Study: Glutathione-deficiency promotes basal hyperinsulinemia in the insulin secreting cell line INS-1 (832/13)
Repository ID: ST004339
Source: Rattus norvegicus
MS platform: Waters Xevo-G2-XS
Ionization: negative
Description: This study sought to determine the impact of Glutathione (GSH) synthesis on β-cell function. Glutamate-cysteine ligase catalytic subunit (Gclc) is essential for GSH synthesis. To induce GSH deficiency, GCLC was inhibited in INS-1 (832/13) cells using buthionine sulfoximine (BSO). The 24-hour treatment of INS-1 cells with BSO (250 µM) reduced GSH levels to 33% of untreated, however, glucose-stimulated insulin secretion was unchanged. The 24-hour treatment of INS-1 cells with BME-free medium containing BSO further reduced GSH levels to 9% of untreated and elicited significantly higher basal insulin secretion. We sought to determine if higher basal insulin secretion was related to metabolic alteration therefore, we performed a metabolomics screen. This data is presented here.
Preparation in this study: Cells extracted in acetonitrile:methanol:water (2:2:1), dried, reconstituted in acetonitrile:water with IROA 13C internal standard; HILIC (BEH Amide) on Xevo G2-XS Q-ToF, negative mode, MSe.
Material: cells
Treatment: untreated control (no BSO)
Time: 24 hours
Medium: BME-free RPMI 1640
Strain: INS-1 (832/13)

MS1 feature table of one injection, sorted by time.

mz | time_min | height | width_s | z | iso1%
229.044 | 7.57 | 1.0e4 | 4 | - | -
304.078 | 7.58 | 3.3e4 | 3 | 1 | 10
286.068 | 7.58 | 3.1e4 | 3 | - | -
338.064 | 7.58 | 1.0e4 | 4 | - | -
248.973 | 7.59 | 7.5e3 | 17 | - | -
247.058 | 7.59 | 5.2e3 | 4 | - | -
406.991 | 7.60 | 3.5e4 | 3 | 1 | 18
130.997 | 7.60 | 5.7e3 | 11 | - | -
507.127 | 7.60 | 5.6e3 | 4 | - | -
191.270 | 7.60 | 4.2e4 | 8 | - | -
294.992 | 7.60 | 2.4e4 | 11 | - | -
129.018 | 7.60 | 1.3e4 | 12 | - | -
295.990 | 7.60 | 6.0e3 | 9 | - | -
296.982 | 7.61 | 1.7e4 | 7 | 1 | 9
337.039 | 7.61 | 1.0e4 | 5 | - | -
289.113 | 7.61 | 8.0e3 | 3 | - | -
581.134 | 7.61 | 2.1e4 | 3 | - | -
196.975 | 7.63 | 6.2e4 | 2 | 1 | 5
152.985 | 7.63 | 1.1e4 | 2 | - | -
665.295 | 7.63 | 9.1e3 | 3 | 2 | 65
234.914 | 7.63 | 5.8e3 | 4 | - | -
511.071 | 7.64 | 2.8e4 | 2 | 2 | 36
441.032 | 7.64 | 1.3e4 | 4 | 1 | 17
424.975 | 7.64 | 9.4e3 | 3 | - | -
604.104 | 7.64 | 5.2e3 | 3 | 1 | 28
403.362 | 7.65 | 3.7e4 | 3 | - | -
384.984 | 7.65 | 3.6e4 | 3 | - | -
218.945 | 7.65 | 1.3e4 | 6 | - | -
308.976 | 7.65 | 8.5e3 | 3 | 1 | 9
404.309 | 7.65 | 7.3e3 | 2 | - | -
238.891 | 7.65 | 7.1e3 | 4 | - | -
511.571 | 7.65 | 9.1e3 | 3 | 2 | 57
480.970 | 7.65 | 8.4e3 | 4 | - | -
667.574 | 7.66 | 1.1e4 | 2 | 2 | 111
707.821 | 7.66 | 6.6e3 | 5 | 2 | 81
323.028 | 7.66 | 5.4e3 | 8 | 1 | 17
620.053 | 7.67 | 2.8e4 | 2 | 1 | 19
667.826 | 7.67 | 1.6e4 | 2 | 2 | 41
518.983 | 7.67 | 8.5e3 | 4 | - | -
609.082 | 7.68 | 1.7e4 | 8 | 1 | 25
728.177 | 7.68 | 1.4e4 | 4 | 1 | 30
304.078 | 7.68 | 7.1e3 | 3 | - | -
624.128 | 7.68 | 5.3e3 | 6 | - | -
1008.484 | 7.69 | 1.9e4 | 2 | 2 | 105
248.973 | 7.69 | 7.3e3 | 4 | - | -
340.020 | 7.69 | 6.9e3 | 3 | 1 | 22
1059.185 | 7.69 | 5.4e3 | 2 | 3 | 157
913.916 | 7.70 | 2.1e4 | 3 | 2 | 92
236.901 | 7.70 | 9.4e3 | 8 | - | -
415.110 | 7.70 | 5.2e3 | 3 | 1 | 19
629.144 | 7.70 | 9.7e3 | 2 | 1 | 28
417.015 | 7.70 | 9.3e3 | 2 | 2 | 33
762.365 | 7.70 | 7.0e3 | 3 | 1 | 40
237.093 | 7.70 | 5.1e3 | 3 | - | -
347.114 | 7.71 | 7.0e3 | 3 | - | -
491.092 | 7.71 | 5.6e3 | 2 | - | -
640.142 | 7.71 | 5.7e4 | 3 | 1 | 19
604.071 | 7.71 | 4.0e4 | 2 | 1 | 17
693.150 | 7.71 | 1.0e4 | 4 | 1 | 31
236.904 | 7.71 | 8.7e3 | 3 | - | -
439.095 | 7.71 | 6.6e3 | 3 | 1 | 31
574.093 | 7.72 | 7.4e3 | 2 | 1 | 27
625.220 | 7.72 | 1.3e4 | 2 | 1 | 30
1023.987 | 7.72 | 6.6e3 | 2 | 2 | 102
714.671 | 7.73 | 2.1e4 | 2 | 3 | 110
738.248 | 7.73 | 1.2e4 | 2 | 1 | 33
234.914 | 7.73 | 1.1e4 | 5 | - | -
611.207 | 7.73 | 8.3e3 | 2 | - | -
489.993 | 7.73 | 2.9e4 | 3 | - | -
294.082 | 7.74 | 2.4e4 | 6 | - | -
699.237 | 7.74 | 7.2e3 | 2 | - | -
494.162 | 7.74 | 6.2e3 | 2 | 1 | 28
427.075 | 7.75 | 5.9e4 | 2 | - | -
425.289 | 7.75 | 3.5e4 | 1 | - | -
512.572 | 7.75 | 2.6e4 | 2 | 2 | 38
304.061 | 7.75 | 1.3e4 | 2 | - | -
447.060 | 7.75 | 1.2e4 | 2 | - | -
306.075 | 7.75 | 8.1e3 | 3 | - | -
272.089 | 7.75 | 7.6e3 | 2 | - | -
480.085 | 7.75 | 6.7e3 | 2 | - | -
1026.157 | 7.75 | 9.6e3 | 2 | 1 | 38
1123.037 | 7.76 | 5.4e4 | 2 | 2 | 124
606.075 | 7.76 | 3.1e4 | 14 | - | -
401.015 | 7.76 | 2.0e4 | 4 | - | -
748.355 | 7.76 | 1.5e4 | 2 | 3 | 140
306.998 | 7.76 | 1.2e4 | 2 | - | -
954.057 | 7.76 | 5.2e3 | 2 | - | -
403.198 | 7.76 | 5.1e3 | 3 | - | -
481.201 | 7.76 | 2.9e4 | 2 | - | -
292.947 | 7.76 | 8.0e3 | 3 | - | -
415.988 | 7.76 | 6.5e3 | 3 | - | -
371.928 | 7.77 | 7.7e4 | 3 | 1 | 5
218.945 | 7.77 | 2.0e4 | 4 | - | -
383.929 | 7.77 | 1.4e4 | 3 | - | -
708.089 | 7.77 | 1.4e4 | 2 | 2 | 118
382.944 | 7.77 | 1.4e4 | 3 | - | -
454.977 | 7.77 | 1.1e4 | 3 | - | -
336.928 | 7.77 | 1.0e4 | 2 | 1 | 15
328.923 | 7.77 | 1.0e4 | 3 | - | -
341.918 | 7.77 | 9.4e3 | 3 | - | -
